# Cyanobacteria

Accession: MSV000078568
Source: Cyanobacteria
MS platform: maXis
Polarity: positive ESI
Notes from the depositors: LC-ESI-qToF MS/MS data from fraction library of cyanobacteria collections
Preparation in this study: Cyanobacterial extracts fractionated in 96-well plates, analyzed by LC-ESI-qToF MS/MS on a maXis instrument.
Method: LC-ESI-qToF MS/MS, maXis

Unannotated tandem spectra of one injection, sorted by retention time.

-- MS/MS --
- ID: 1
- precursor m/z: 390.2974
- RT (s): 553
Peak	mz	INTENSITY
1	390.2985	100
2	388.3093	2
3	388.2402	4
4	251.9487	2
5	246.8537	3
6	195.0993	2
7	185.0112	2
8	149.0253	2
9	133.0877	2
10	117.0995	2

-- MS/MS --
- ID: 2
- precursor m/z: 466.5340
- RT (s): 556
Peak	mz	INTENSITY
1	466.5329	100
2	464.3134	4
3	463.7743	7
4	463.2699	4
5	463.2086	4
6	416.1506	4
7	352.3238	4
8	242.2814	6
9	240.2658	4
10	189.0641	4

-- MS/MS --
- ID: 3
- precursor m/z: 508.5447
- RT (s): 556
Peak	mz	INTENSITY
1	508.5423	100
2	501.0244	7
3	385.2444	6
4	377.2198	9
5	329.7102	6
6	284.2904	10
7	256.2625	11
8	139.0376	7
9	135.0072	6
10	131.0976	9

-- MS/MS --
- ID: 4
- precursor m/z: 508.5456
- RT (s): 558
Peak	mz	INTENSITY
1	508.5448	100
2	306.8888	10
3	298.3029	7
4	294.1751	6
5	257.2639	8
6	256.2661	11
7	168.9797	9
8	144.9281	8
9	119.0805	6
10	77.0813	6

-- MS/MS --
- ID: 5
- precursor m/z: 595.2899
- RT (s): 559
Peak	mz	INTENSITY
1	595.2920	100
2	592.2649	14
3	578.2827	13
4	577.2819	13
5	567.2885	13
6	550.2909	11
7	549.2870	17
8	524.3082	16
9	523.2928	12
10	450.2476	10

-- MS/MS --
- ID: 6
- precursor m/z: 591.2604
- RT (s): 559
Peak	mz	INTENSITY
1	591.2584	84
2	588.4577	60
3	577.2778	75
4	566.2901	75
5	551.2934	68
6	531.2371	62
7	523.3080	100
8	503.2439	72
9	486.2079	54
10	476.2181	79

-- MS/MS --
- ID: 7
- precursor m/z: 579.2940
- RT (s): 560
Peak	mz	INTENSITY
1	579.2970	100
2	562.2883	21
3	561.2906	28
4	552.2858	8
5	524.3224	9
6	463.2126	10
7	461.2316	15
8	460.2199	9
9	446.1837	7
10	422.2519	9

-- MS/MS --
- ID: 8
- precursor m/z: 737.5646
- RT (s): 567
Peak	mz	INTENSITY
1	737.5676	56
2	401.2888	10
3	385.2336	18
4	380.3215	30
5	379.3168	100
6	353.2971	10
7	315.8524	11
8	305.7057	10
9	305.0379	10
10	283.1129	10

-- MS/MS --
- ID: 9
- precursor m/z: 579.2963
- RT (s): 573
Peak	mz	INTENSITY
1	579.2940	100
2	577.2811	42
3	562.2898	29
4	561.2830	84
5	534.3268	11
6	533.2504	18
7	474.2313	11
8	462.2292	11
9	461.2292	16
10	433.2391	11

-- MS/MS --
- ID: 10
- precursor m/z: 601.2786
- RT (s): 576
Peak	mz	INTENSITY
1	599.3877	34
2	599.2832	34
3	598.9023	48
4	559.2998	33
5	559.2414	46
6	531.2366	81
7	515.2388	100
8	503.2424	31
9	300.7359	36
10	226.9530	62

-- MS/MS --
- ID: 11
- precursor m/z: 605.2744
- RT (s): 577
Peak	mz	INTENSITY
1	605.2775	100
2	603.4307	4
3	559.2308	6
4	532.2449	8
5	531.2404	9
6	515.2444	7
7	487.2452	5
8	485.2316	4
9	477.2230	5
10	457.2534	5

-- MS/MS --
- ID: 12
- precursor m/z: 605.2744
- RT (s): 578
Peak	mz	INTENSITY
1	605.2768	100
2	603.4012	17
3	559.2355	19
4	532.2428	14
5	515.2413	20
6	489.2714	14
7	487.2084	17
8	486.2324	18
9	485.2328	16
10	476.2298	15
